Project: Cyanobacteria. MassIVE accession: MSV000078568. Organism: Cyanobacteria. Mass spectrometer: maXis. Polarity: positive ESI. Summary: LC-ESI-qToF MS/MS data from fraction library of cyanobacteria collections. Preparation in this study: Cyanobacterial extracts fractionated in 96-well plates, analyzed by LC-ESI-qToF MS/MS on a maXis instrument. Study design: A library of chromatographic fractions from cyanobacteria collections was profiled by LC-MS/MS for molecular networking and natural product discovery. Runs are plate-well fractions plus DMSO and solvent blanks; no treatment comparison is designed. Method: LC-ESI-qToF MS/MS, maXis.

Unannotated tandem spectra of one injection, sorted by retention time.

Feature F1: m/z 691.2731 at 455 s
(165.053) 7; (240.128) 6; (278.179) 6; (279.146) 5; (431.175) 14; (443.170) 7; (450.471) 6; (484.154) 5; (505.152) 5; (510.166) 7; (517.221) 9; (535.259) 5; (544.183) 5; (557.225) 9; (578.236) 6; (585.202) 12; (592.353) 5; (597.255) 5; (598.254) 8; (613.222) 5; (614.336) 5; (617.238) 13; (618.245) 12; (619.245) 9; (620.260) 12; (632.244) 5; (642.509) 6; (645.239) 13; (646.225) 8; (655.245) 7; (657.274) 5; (661.280) 9; (662.275) 8; (673.266) 12; (689.279) 11; (691.273) 100

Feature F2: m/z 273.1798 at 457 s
(95.084) 5; (101.942) 5; (102.935) 4; (103.076) 9; (106.957) 6; (109.102) 5; (111.119) 5; (133.098) 5; (153.126) 8; (165.850) 5; (168.857) 5; (173.846) 6; (191.181) 5; (192.182) 5; (193.124) 5; (193.197) 9; (205.103) 5; (205.197) 7; (209.093) 5; (211.207) 17; (212.208) 7; (225.203) 5; (229.217) 54; (230.220) 41; (231.224) 12; (243.067) 4; (247.229) 8; (248.240) 5; (250.147) 4; (263.151) 5; (265.218) 5; (270.321) 8; (271.083) 5; (271.276) 4; (271.320) 7; (273.181) 100

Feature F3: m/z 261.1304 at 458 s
(78.919) 5; (161.134) 4; (163.829) 3; (179.110) 5; (181.003) 4; (182.947) 5; (189.167) 5; (192.991) 5; (205.086) 4; (221.933) 4; (258.278) 8; (259.112) 5; (259.198) 4; (259.284) 26; (261.133) 100

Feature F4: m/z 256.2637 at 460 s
(97.105) 2; (102.094) 2; (111.117) 3; (116.103) 2; (119.086) 2; (123.113) 2; (130.127) 2; (135.052) 2; (148.049) 2; (149.131) 3; (151.113) 2; (167.144) 2; (178.945) 2; (184.977) 3; (185.134) 3; (189.162) 2; (197.023) 2; (200.199) 2; (208.141) 2; (214.920) 2; (217.161) 2; (220.077) 2; (223.168) 2; (232.025) 2; (236.206) 2; (237.152) 2; (240.246) 2; (240.273) 3; (246.824) 2; (256.264) 100

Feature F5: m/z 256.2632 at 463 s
(96.082) 2; (98.084) 1; (102.098) 2; (109.100) 2; (110.105) 1; (117.935) 1; (124.007) 1; (127.010) 1; (132.107) 2; (132.964) 1; (150.922) 1; (151.150) 1; (154.976) 1; (157.976) 1; (158.146) 1; (158.973) 2; (165.970) 1; (169.076) 1; (176.038) 1; (186.983) 1; (189.164) 1; (195.913) 1; (213.161) 1; (214.918) 1; (216.039) 1; (216.929) 1; (216.964) 2; (219.216) 2; (223.105) 1; (226.127) 2; (237.180) 1; (237.219) 1; (241.218) 2; (254.176) 1; (256.265) 100

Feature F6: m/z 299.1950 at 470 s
(95.084) 3; (109.098) 3; (112.085) 3; (135.121) 4; (136.118) 3; (141.130) 3; (149.128) 3; (150.139) 3; (159.127) 3; (163.945) 3; (177.168) 3; (214.189) 3; (214.923) 4; (219.092) 3; (219.219) 3; (224.982) 3; (231.210) 5; (237.221) 12; (238.223) 5; (239.227) 3; (240.984) 3; (242.212) 4; (251.198) 5; (252.219) 3; (253.252) 3; (256.143) 4; (257.084) 3; (257.120) 3; (258.942) 3; (259.150) 3; (262.996) 3; (280.148) 3; (297.172) 6; (297.240) 5; (297.292) 4; (299.196) 100

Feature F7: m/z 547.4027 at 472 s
(108.905) 7; (123.091) 6; (153.030) 7; (180.920) 9; (220.210) 7; (223.180) 7; (237.223) 8; (281.141) 8; (285.924) 8; (291.157) 9; (292.956) 6; (293.180) 100; (294.181) 25; (295.089) 9; (295.176) 8; (297.170) 6; (309.214) 8; (311.188) 58; (312.197) 17; (315.150) 9; (315.182) 7; (318.732) 6; (329.199) 14; (350.194) 6; (447.119) 6; (462.946) 7; (463.314) 7; (480.251) 9; (512.822) 7; (545.367) 14; (547.402) 16

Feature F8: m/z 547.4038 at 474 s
(164.065) 6; (252.133) 7; (293.178) 100; (294.178) 14; (311.189) 34; (313.188) 6; (322.960) 6; (329.199) 6; (331.213) 6; (352.226) 7; (413.198) 6; (413.231) 5; (423.149) 6; (481.324) 7; (526.253) 6; (529.381) 4; (540.711) 6; (545.277) 7; (545.291) 4; (545.305) 10; (545.358) 16; (545.395) 8; (547.406) 7

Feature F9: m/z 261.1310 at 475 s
(121.103) 5; (128.051) 4; (130.084) 5; (138.989) 5; (165.055) 5; (182.065) 5; (190.922) 4; (192.938) 4; (210.031) 4; (219.938) 5; (223.111) 4; (224.048) 6; (230.131) 7; (230.263) 4; (239.897) 4; (241.153) 4; (242.140) 6; (258.280) 5; (259.077) 4; (259.165) 4; (259.281) 17; (261.131) 100

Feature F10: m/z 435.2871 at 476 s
(213.039) 7; (217.117) 8; (223.167) 7; (226.956) 10; (228.952) 7; (228.997) 8; (232.905) 8; (236.031) 7; (239.154) 9; (240.153) 9; (248.970) 8; (256.073) 7; (279.165) 7; (281.034) 8; (286.125) 11; (299.199) 16; (301.213) 7; (309.206) 7; (314.274) 7; (320.140) 10; (320.867) 9; (321.163) 7; (321.216) 11; (326.216) 8; (330.902) 8; (347.958) 7; (370.832) 7; (381.302) 7; (387.229) 8; (399.322) 7; (406.156) 7; (415.207) 7; (420.969) 7; (424.718) 7; (433.254) 9; (435.287) 100

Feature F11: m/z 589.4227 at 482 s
(174.087) 30; (201.069) 30; (221.150) 25; (268.962) 22; (277.154) 23; (304.972) 26; (326.899) 24; (385.699) 23; (399.326) 23; (410.198) 28; (425.203) 22; (475.096) 22; (489.837) 21; (490.229) 21; (510.206) 26; (521.261) 23; (525.299) 25; (535.235) 25; (536.272) 22; (540.289) 23; (540.345) 22; (545.130) 21; (547.229) 51; (548.802) 20; (549.257) 20; (550.251) 18; (551.248) 22; (555.861) 23; (564.256) 18; (565.282) 23; (566.388) 22; (575.260) 42; (578.250) 100; (587.305) 28; (587.421) 25

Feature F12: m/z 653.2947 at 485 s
(158.963) 6; (195.106) 7; (203.135) 6; (226.952) 10; (227.203) 6; (255.148) 6; (297.082) 7; (309.161) 8; (330.935) 6; (332.156) 7; (338.058) 6; (362.964) 6; (379.919) 8; (409.155) 7; (419.273) 6; (441.267) 7; (447.199) 6; (449.243) 6; (465.198) 8; (474.238) 6; (479.212) 10; (533.226) 6; (551.324) 6; (552.235) 7; (572.720) 6; (573.140) 6; (579.256) 25; (580.263) 9; (604.211) 6; (607.242) 6; (613.020) 7; (616.336) 8; (619.948) 7; (623.297) 6; (651.312) 12; (653.294) 100

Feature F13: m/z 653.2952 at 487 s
(133.084) 4; (159.084) 5; (169.120) 5; (226.951) 11; (265.971) 4; (378.328) 4; (420.239) 5; (423.169) 4; (435.221) 4; (437.196) 4; (442.333) 4; (447.897) 4; (465.728) 4; (476.003) 6; (479.199) 6; (519.286) 4; (536.332) 5; (537.228) 4; (539.156) 4; (545.678) 5; (579.255) 30; (580.254) 6; (581.279) 7; (593.275) 9; (597.270) 6; (609.756) 4; (618.758) 4; (620.295) 5; (622.283) 4; (626.286) 4; (627.248) 4; (647.998) 5; (650.214) 5; (651.225) 4; (651.390) 4; (653.292) 100

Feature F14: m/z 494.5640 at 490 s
(157.084) 4; (200.134) 4; (203.129) 4; (226.948) 5; (228.970) 4; (270.308) 4; (288.791) 4; (288.920) 11; (289.922) 4; (305.908) 3; (311.198) 4; (319.190) 4; (321.349) 3; (340.867) 4; (356.913) 7; (359.971) 4; (362.968) 4; (365.100) 4; (379.828) 3; (406.181) 4; (411.170) 4; (413.287) 4; (424.891) 4; (429.263) 4; (456.286) 4; (461.298) 4; (462.265) 4; (463.280) 4; (491.243) 4; (491.298) 8; (491.353) 4; (492.275) 6; (492.304) 8; (492.541) 4; (492.585) 4; (494.566) 100

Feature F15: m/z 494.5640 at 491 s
(152.071) 3; (158.972) 4; (198.176) 3; (220.936) 4; (226.954) 8; (229.962) 3; (249.196) 4; (251.053) 3; (258.263) 3; (262.135) 3; (265.218) 3; (270.316) 3; (283.093) 3; (283.177) 3; (288.926) 7; (292.922) 4; (296.150) 5; (297.696) 4; (325.203) 3; (360.892) 3; (369.832) 3; (393.221) 3; (402.219) 3; (414.105) 3; (429.073) 3; (453.303) 3; (455.171) 3; (456.327) 4; (462.286) 3; (463.018) 3; (477.345) 3; (491.303) 4; (492.165) 3; (492.300) 3; (492.351) 3; (494.564) 100

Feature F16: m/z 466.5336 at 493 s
(127.076) 4; (135.052) 4; (177.115) 4; (180.006) 3; (188.109) 5; (192.140) 3; (219.101) 4; (243.937) 4; (265.957) 3; (287.201) 4; (327.933) 4; (327.942) 3; (328.932) 4; (330.920) 4; (331.167) 4; (351.323) 3; (381.339) 3; (382.326) 3; (399.140) 3; (413.215) 4; (422.863) 3; (427.241) 3; (429.247) 3; (435.716) 3; (440.862) 4; (446.344) 3; (447.835) 3; (451.361) 3; (456.319) 4; (458.337) 4; (463.291) 7; (463.486) 4; (463.770) 4; (464.733) 3; (464.788) 5; (466.535) 100

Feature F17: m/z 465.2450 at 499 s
(133.035) 11; (158.079) 10; (180.030) 14; (242.287) 17; (347.175) 11; (358.997) 13; (419.256) 14; (425.145) 12; (463.186) 12; (463.296) 37; (463.371) 12; (465.249) 100

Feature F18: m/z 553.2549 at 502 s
(148.000) 5; (201.083) 3; (207.074) 3; (207.140) 3; (220.089) 4; (225.036) 4; (237.112) 4; (266.968) 4; (288.918) 3; (317.177) 5; (326.867) 3; (350.894) 3; (361.853) 3; (406.758) 3; (419.184) 3; (420.204) 3; (421.141) 5; (441.096) 3; (455.201) 3; (462.817) 4; (463.279) 5; (467.156) 3; (476.463) 3; (485.301) 3; (485.345) 3; (504.423) 3; (510.408) 4; (520.339) 4; (537.434) 3; (545.506) 4; (550.160) 3; (551.351) 20; (551.613) 3; (553.255) 100

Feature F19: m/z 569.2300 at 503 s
(158.961) 4; (162.991) 3; (174.024) 3; (174.934) 3; (226.175) 3; (226.906) 3; (226.953) 10; (256.265) 3; (288.933) 3; (293.277) 3; (301.179) 3; (318.086) 3; (321.060) 2; (346.876) 3; (362.932) 5; (371.273) 2; (430.927) 8; (437.238) 2; (441.769) 4; (493.385) 3; (493.416) 3; (494.588) 3; (500.898) 3; (502.846) 3; (508.064) 2; (508.979) 3; (516.763) 3; (530.494) 3; (532.334) 4; (545.298) 2; (553.091) 2; (553.428) 4; (560.154) 3; (565.674) 3; (567.347) 3; (569.231) 100

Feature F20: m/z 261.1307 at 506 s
(131.050) 4; (135.089) 3; (149.094) 3; (156.103) 4; (171.143) 4; (174.005) 4; (175.959) 3; (180.944) 4; (187.111) 3; (192.943) 4; (194.936) 3; (219.106) 3; (221.115) 4; (221.911) 4; (232.031) 3; (243.946) 4; (245.132) 3; (259.073) 3; (259.151) 2; (259.282) 16; (261.131) 100

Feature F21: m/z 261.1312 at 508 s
(139.111) 5; (147.067) 6; (157.037) 5; (179.107) 6; (194.939) 5; (234.916) 5; (244.157) 5; (245.188) 6; (258.100) 5; (258.278) 9; (259.077) 5; (259.114) 9; (259.282) 18; (261.132) 100

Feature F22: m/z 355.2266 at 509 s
(97.060) 6; (105.068) 7; (106.075) 9; (136.920) 6; (147.086) 7; (148.075) 8; (151.142) 8; (177.083) 9; (179.109) 6; (190.128) 6; (194.914) 7; (216.926) 6; (220.936) 13; (227.172) 8; (240.091) 7; (257.100) 7; (273.745) 8; (281.241) 7; (288.919) 20; (294.238) 7; (295.278) 11; (298.807) 7; (310.317) 7; (313.181) 7; (315.178) 8; (315.301) 8; (318.675) 7; (321.081) 13; (325.203) 7; (331.295) 12; (333.317) 6; (338.336) 11; (339.281) 8; (353.223) 9; (353.269) 12; (355.225) 100

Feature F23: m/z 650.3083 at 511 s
(158.963) 16; (167.102) 7; (174.037) 8; (207.134) 8; (224.051) 8; (226.955) 8; (239.965) 8; (311.233) 8; (354.274) 14; (355.142) 9; (362.924) 16; (400.325) 8; (436.231) 8; (444.253) 9; (447.902) 9; (448.190) 21; (449.191) 10; (459.223) 8; (475.224) 10; (479.365) 7; (519.250) 20; (520.259) 10; (538.925) 8; (547.227) 12; (550.235) 11; (577.281) 9; (578.279) 7; (593.297) 15; (594.282) 10; (595.299) 9; (607.252) 7; (621.270) 41; (622.274) 16; (641.747) 8; (647.471) 19; (650.306) 100

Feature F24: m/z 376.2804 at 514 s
(128.951) 3; (152.951) 2; (156.138) 3; (160.082) 2; (173.890) 2; (202.891) 3; (226.952) 3; (249.087) 3; (275.127) 2; (300.074) 3; (311.121) 3; (311.672) 4; (322.817) 3; (332.232) 3; (332.294) 3; (336.129) 3; (337.239) 2; (345.139) 3; (347.740) 2; (353.921) 2; (355.191) 4; (366.225) 3; (373.217) 3; (374.155) 3; (374.321) 2; (374.375) 3; (376.283) 100

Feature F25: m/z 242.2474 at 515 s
(110.107) 5; (137.969) 4; (143.998) 4; (162.968) 4; (168.906) 5; (172.081) 6; (173.130) 4; (178.072) 4; (185.066) 4; (202.996) 4; (212.067) 5; (212.128) 4; (218.139) 6; (222.110) 7; (226.136) 4; (226.184) 4; (227.041) 5; (242.248) 100

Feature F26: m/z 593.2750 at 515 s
(253.127) 10; (260.128) 10; (320.865) 7; (343.190) 8; (388.841) 9; (408.249) 8; (417.254) 11; (445.156) 8; (461.273) 10; (486.254) 9; (492.250) 11; (505.214) 9; (519.246) 8; (520.194) 8; (520.233) 9; (529.273) 11; (533.264) 14; (534.252) 9; (536.185) 9; (537.181) 8; (545.251) 8; (547.246) 5; (549.442) 10; (559.258) 9; (560.281) 13; (561.265) 8; (573.402) 8; (591.361) 11; (593.271) 100

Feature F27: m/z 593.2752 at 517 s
(155.063) 3; (174.936) 3; (224.123) 4; (271.799) 3; (277.184) 3; (280.168) 3; (288.924) 5; (306.908) 3; (331.928) 4; (393.210) 4; (424.895) 5; (443.025) 3; (449.226) 5; (459.220) 3; (461.240) 3; (462.234) 3; (477.259) 4; (503.271) 3; (508.831) 3; (509.173) 3; (509.258) 3; (519.242) 3; (522.307) 3; (525.288) 5; (533.249) 12; (533.901) 3; (534.260) 7; (547.232) 4; (552.993) 3; (560.279) 5; (562.375) 6; (575.254) 3; (590.448) 6; (591.374) 4; (591.466) 3; (593.276) 100

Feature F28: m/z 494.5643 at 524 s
(158.963) 4; (166.059) 4; (226.955) 3; (270.331) 4; (288.930) 2; (311.173) 4; (335.136) 5; (427.141) 4; (428.142) 3; (430.265) 3; (441.371) 4; (451.146) 5; (453.339) 4; (456.727) 4; (460.285) 4; (479.361) 5; (492.507) 3; (492.546) 4; (494.564) 100

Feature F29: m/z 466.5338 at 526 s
(97.077) 5; (209.012) 4; (212.061) 4; (240.264) 4; (242.282) 4; (273.150) 3; (285.227) 5; (287.224) 6; (289.204) 4; (295.194) 12; (310.180) 4; (327.179) 3; (402.310) 4; (405.346) 6; (420.247) 4; (424.168) 5; (455.681) 5; (463.282) 5; (464.283) 10; (466.535) 100

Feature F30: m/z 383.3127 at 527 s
(105.070) 8; (142.073) 6; (189.010) 6; (207.014) 6; (211.068) 5; (272.170) 6; (286.337) 6; (295.195) 24; (296.195) 7; (296.232) 6; (301.213) 5; (302.233) 7; (306.280) 4; (313.202) 22; (314.214) 6; (331.229) 6; (343.293) 6; (354.696) 5; (359.208) 7; (360.243) 11; (381.155) 6; (381.305) 6; (383.317) 100

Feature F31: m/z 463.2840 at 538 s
(131.071) 25; (142.945) 23; (163.040) 31; (194.937) 21; (213.109) 29; (214.253) 20; (242.289) 21; (278.097) 26; (288.927) 20; (293.015) 23; (298.000) 24; (318.217) 23; (335.065) 21; (337.115) 24; (341.335) 23; (419.114) 26; (463.280) 100

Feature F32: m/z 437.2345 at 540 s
(56.070) 8; (76.982) 7; (107.966) 8; (137.093) 10; (156.101) 8; (158.967) 8; (172.110) 7; (183.173) 8; (184.888) 8; (226.954) 8; (242.928) 8; (262.906) 8; (282.314) 7; (290.183) 8; (299.889) 9; (301.217) 8; (303.893) 9; (306.926) 9; (307.282) 7; (309.176) 9; (324.959) 9; (326.191) 9; (360.224) 7; (362.930) 7; (368.919) 8; (370.208) 8; (371.168) 13; (402.256) 9; (404.246) 9; (413.340) 8; (422.323) 7; (429.268) 8; (434.230) 8; (434.292) 14; (435.212) 12; (437.236) 100

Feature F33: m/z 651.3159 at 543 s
(135.004) 4; (163.948) 3; (198.967) 4; (212.044) 4; (226.950) 14; (242.924) 3; (243.943) 3; (288.917) 4; (291.228) 3; (393.225) 3; (413.089) 3; (421.836) 3; (446.879) 4; (454.900) 3; (474.269) 3; (513.827) 3; (561.285) 20; (562.277) 5; (563.270) 3; (589.280) 20; (590.285) 5; (591.289) 6; (592.305) 7; (593.303) 7; (600.245) 3; (601.287) 8; (602.278) 4; (603.291) 4; (605.141) 4; (628.306) 3; (631.608) 3; (632.303) 3; (634.308) 3; (647.432) 5; (648.617) 3; (651.321) 100

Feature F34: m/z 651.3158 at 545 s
(135.005) 2; (167.100) 2; (177.112) 2; (215.150) 2; (226.949) 3; (310.222) 2; (319.293) 2; (374.170) 2; (447.232) 2; (447.883) 2; (447.982) 2; (461.221) 2; (473.683) 2; (487.212) 3; (500.461) 2; (514.896) 2; (519.028) 2; (561.289) 8; (562.278) 7; (563.308) 2; (564.684) 2; (565.251) 2; (569.481) 2; (570.792) 2; (575.290) 2; (583.693) 2; (589.280) 15; (590.286) 9; (591.293) 8; (592.293) 4; (602.282) 3; (603.047) 2; (633.290) 3; (648.426) 2; (649.385) 3; (651.316) 100

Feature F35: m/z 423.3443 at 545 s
(216.932) 8; (220.931) 6; (229.069) 9; (238.152) 6; (244.957) 8; (288.921) 16; (325.285) 8; (350.272) 8; (381.322) 7; (387.335) 6; (396.951) 7; (401.150) 6; (403.301) 7; (421.201) 7; (421.329) 8; (423.344) 100

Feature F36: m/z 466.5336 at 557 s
(135.051) 1; (226.953) 2; (233.145) 1; (242.287) 1; (243.290) 1; (259.006) 2; (259.922) 1; (265.918) 2; (267.192) 1; (270.321) 1; (271.127) 2; (278.232) 1; (282.906) 1; (301.209) 1; (302.887) 1; (305.675) 1; (331.155) 1; (338.926) 1; (353.209) 1; (382.832) 1; (383.221) 1; (388.680) 1; (397.237) 1; (422.355) 2; (423.362) 1; (457.225) 1; (459.880) 1; (463.228) 2; (463.281) 4; (463.779) 4; (464.294) 2; (464.394) 1; (464.779) 1; (466.536) 100

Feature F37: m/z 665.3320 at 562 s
(198.030) 9; (226.955) 10; (265.089) 10; (385.233) 10; (430.916) 20; (460.230) 10; (460.867) 10; (472.921) 10; (490.366) 9; (496.281) 14; (513.398) 10; (515.255) 15; (530.380) 9; (533.299) 9; (548.258) 11; (561.284) 28; (562.290) 14; (563.296) 11; (564.255) 9; (565.338) 9; (573.306) 11; (574.286) 9; (575.297) 13; (589.280) 53; (590.277) 20; (591.297) 18; (592.308) 23; (593.315) 14; (629.953) 12; (636.349) 10; (648.364) 11; (649.713) 9; (661.316) 13; (663.449) 14; (663.564) 9; (665.334) 100

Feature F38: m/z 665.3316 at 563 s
(128.958) 2; (129.984) 2; (140.073) 2; (204.072) 2; (226.948) 2; (277.870) 2; (353.048) 2; (353.089) 2; (357.144) 2; (385.218) 3; (393.888) 2; (440.205) 2; (459.308) 2; (461.888) 2; (462.230) 2; (487.216) 2; (490.253) 2; (516.239) 3; (561.283) 12; (562.286) 6; (563.259) 2; (576.304) 2; (579.274) 2; (589.281) 23; (590.284) 9; (591.297) 8; (592.299) 4; (593.305) 3; (601.280) 6; (602.287) 2; (647.347) 2; (661.479) 2; (662.423) 2; (663.071) 2; (663.460) 2; (665.333) 100

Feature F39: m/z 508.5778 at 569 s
(133.077) 3; (189.125) 3; (200.971) 3; (202.942) 3; (220.940) 4; (226.952) 10; (236.922) 3; (256.262) 5; (257.263) 6; (278.259) 3; (284.296) 4; (288.916) 4; (294.959) 4; (327.029) 4; (333.205) 3; (339.916) 4; (356.114) 3; (376.302) 3; (397.257) 3; (401.258) 3; (425.810) 3; (437.247) 4; (437.354) 4; (442.849) 3; (446.778) 3; (449.795) 3; (461.213) 3; (466.253) 4; (466.532) 4; (497.681) 3; (506.247) 3; (506.374) 3; (506.549) 3; (506.790) 3; (506.920) 3; (508.578) 100

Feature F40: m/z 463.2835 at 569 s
(148.082) 82; (158.966) 94; (242.286) 67; (267.157) 72; (270.315) 70; (307.952) 93; (315.185) 67; (339.190) 67; (357.848) 70; (393.221) 72; (429.181) 83; (430.262) 85; (430.927) 100; (446.324) 72
